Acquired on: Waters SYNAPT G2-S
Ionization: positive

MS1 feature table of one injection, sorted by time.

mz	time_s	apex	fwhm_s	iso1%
261.1305	675	3.5e2	73	-
332.1842	675	3.1e2	48	-
223.1438	675	2.6e2	53	-
326.1941	675	2.6e2	45	-
751.2393	679	5.4e2	45	-
664.4509	679	4.5e2	20	70
268.9751	679	3.9e2	36	-
177.1261	679	2.7e2	23	-
167.1544	679	2.4e2	40	-
356.1903	683	9.3e2	36	-
266.1221	683	7.6e2	28	-
799.2450	683	6.4e2	113	-
309.1872	683	4.8e2	76	-
177.1140	683	4.8e2	33	-
608.3837	683	3.9e2	43	-
149.0970	683	3.2e2	15	-
297.2193	687	7.1e2	48	-
401.2389	687	6.1e2	92	-
512.4144	687	5.8e2	145	-
204.1130	687	4.4e2	258	-
354.1752	687	3.6e2	101	-
750.5197	687	3.3e2	35	-
184.1700	687	2.5e2	36	-
220.1695	687	2.2e2	23	-
715.1782	690	5.3e2	16	-
122.0815	690	4.1e2	45	-
170.1179	690	3.6e2	32	-
369.3834	690	3.6e2	69	-
459.4759	690	2.5e2	32	-
538.1621	695	5.0e2	113	-
285.3344	695	4.1e2	133	-
400.2173	695	3.7e2	65	-
254.1405	695	3.2e2	65	-
399.2494	695	2.9e2	41	-
152.0703	695	2.1e2	25	-
688.1871	699	8.0e2	60	-
195.1572	699	5.7e2	93	-
209.9153	699	4.8e2	53	-
312.1623	699	4.2e2	28	-
154.1232	699	4.1e2	157	-
239.1753	699	2.9e2	36	-
176.8754	703	7.9e2	153	-
252.1957	703	5.6e2	141	-
307.2011	703	5.2e2	242	-
468.3887	703	5.1e2	68	-
119.0887	703	4.9e2	181	-
206.1390	703	3.8e2	68	-
120.1025	703	3.8e2	56	-
212.1642	703	3.7e2	234	-
179.1194	703	2.7e2	41	-
282.1533	707	6.8e2	45	-
225.1465	707	4.1e2	125	-
181.1337	707	4.0e2	32	-
164.0909	707	3.8e2	45	-
196.8838	707	2.7e2	48	-
166.0862	707	2.7e2	48	-
111.0754	712	4.1e2	128	-
179.0356	712	3.6e2	45	-
476.3059	712	3.3e2	93	-
130.0500	712	3.3e2	56	-
125.0600	712	2.4e2	32	-
281.1867	712	2.2e2	20	-
429.0873	715	8.9e2	189	-
664.4548	715	6.9e2	78	-
177.1119	715	3.8e2	113	-
177.1250	715	3.6e2	52	-
178.1221	715	3.5e2	76	-
400.9841	715	3.2e2	65	-
214.1385	715	2.8e2	33	-
399.3562	715	2.7e2	20	-
354.2022	715	2.5e2	32	-
212.8422	715	2.4e2	45	-
252.1700	719	8.7e2	342	-
280.0976	719	5.1e2	141	-
239.1477	719	4.7e2	96	-
506.3145	719	4.0e2	161	-
227.2007	719	3.7e2	20	-
750.5248	719	3.4e2	35	-
512.4073	719	3.2e2	23	-
520.3311	719	3.0e2	36	-
139.0505	723	9.1e2	154	-
251.0467	723	5.4e2	45	-
432.2769	723	5.1e2	68	-
514.5379	723	4.8e2	49	-
415.2516	723	4.3e2	101	-
139.1232	723	3.9e2	48	-
722.5102	727	7.9e2	65	-
236.1492	727	4.4e2	121	-
168.0476	727	3.9e2	85	-
182.1187	732	4.2e2	93	-
190.1213	732	2.7e2	56	-
212.2014	732	2.5e2	52	-
174.9717	732	2.2e2	28	-
306.3061	735	4.3e2	129	-
176.1069	735	3.8e2	157	-
272.1716	735	3.1e2	28	-
298.2183	735	2.9e2	28	-
407.3362	740	5.1e2	56	-
209.0113	740	3.9e2	129	-
184.1706	740	3.8e2	28	-
375.0980	743	8.7e2	32	-
279.0109	743	7.8e2	73	-
127.0732	743	6.8e2	334	-
265.0348	743	6.5e2	23	-
371.3260	743	5.9e2	93	-
402.0727	743	5.4e2	33	-
129.1028	743	3.0e2	141	-
495.0215	743	2.9e2	76	-
451.3619	743	2.9e2	48	-
241.2351	747	7.3e2	133	-
173.9884	747	6.5e2	80	-
429.0926	747	5.6e2	60	-
280.1899	747	5.1e2	192	-
371.0637	747	5.0e2	116	-
340.1965	747	4.9e2	184	-
170.1288	747	4.6e2	56	-
187.1264	747	3.8e2	265	-
838.2279	747	3.6e2	56	-
164.1062	747	3.4e2	32	-
129.0547	747	3.0e2	48	-
383.0606	752	8.9e2	45	-
219.0499	752	5.8e2	93	-
154.0865	752	4.9e2	45	-
223.0448	752	4.4e2	76	-
269.2664	752	4.1e2	169	-
550.3399	752	3.3e2	28	-
640.7225	755	5.6e2	41	-
251.0417	755	3.7e2	68	-
290.1717	755	3.7e2	72	-
180.1020	755	3.6e2	145	-
250.1904	755	3.5e2	36	-
316.9782	755	2.3e2	17	-
343.2954	760	7.3e2	154	-
689.1959	760	6.6e2	201	-
210.1843	760	5.9e2	45	-
125.1075	760	4.9e2	61	-
219.1873	760	4.7e2	174	-
181.1339	760	4.4e2	28	-
238.1829	760	3.7e2	56	-
326.1943	760	2.7e2	40	-
297.1444	763	6.4e2	56	-
298.1878	763	6.3e2	52	-
283.1729	763	5.8e2	125	-
348.3247	763	5.6e2	109	-
221.0836	763	5.5e2	125	-
445.2636	763	5.4e2	52	-
111.0922	763	5.2e2	302	-
313.1845	763	3.8e2	48	-
430.0884	763	3.5e2	49	-
176.1283	763	3.4e2	41	-
161.0955	763	3.3e2	68	-
120.1022	763	3.2e2	73	-
145.0992	763	3.1e2	40	-
346.3094	768	5.6e2	53	-
324.3249	768	5.1e2	105	-
209.2012	768	4.8e2	93	-
253.1436	768	4.4e2	121	-
295.1882	768	4.3e2	48	-
122.0815	768	3.7e2	65	-
196.8814	768	3.0e2	49	-
608.3853	768	2.7e2	52	-
332.9525	768	2.3e2	16	-
158.9513	772	7.4e2	80	-
239.1133	772	5.1e2	68	-
206.1364	772	3.3e2	48	-
148.0967	772	3.2e2	43	-
309.1661	772	2.7e2	25	-
133.1018	772	2.1e2	60	-
325.2121	775	5.1e2	133	-
238.1798	775	4.8e2	367	-
200.1277	775	4.3e2	181	-
401.2402	775	4.3e2	45	-
328.2099	775	3.5e2	45	-
182.0817	775	3.0e2	81	-
227.1463	775	2.9e2	60	-
600.4660	775	2.9e2	23	-
261.1307	775	2.5e2	32	-
157.9617	780	7.4e2	149	-
763.2045	780	4.8e2	60	-
268.9785	780	4.3e2	166	-
371.0997	780	3.5e2	25	-
184.1693	780	3.2e2	33	-
211.9142	780	3.1e2	65	-
612.1895	783	7.9e2	69	-
688.2066	783	7.1e2	25	-
237.1958	783	4.5e2	53	-
249.1955	783	3.5e2	33	-
157.0432	783	3.2e2	36	-
206.1216	783	3.2e2	28	-
250.1795	788	3.8e2	25	-
165.0893	788	2.5e2	32	-
212.2012	788	2.4e2	28	-
518.2454	788	2.3e2	36	-
357.2113	792	6.4e2	73	-
198.9190	792	4.3e2	104	-
305.1850	792	3.8e2	43	-
176.1270	792	3.5e2	28	-
135.0800	792	2.6e2	65	-
189.1607	792	2.6e2	28	-
256.2641	792	2.6e2	28	-
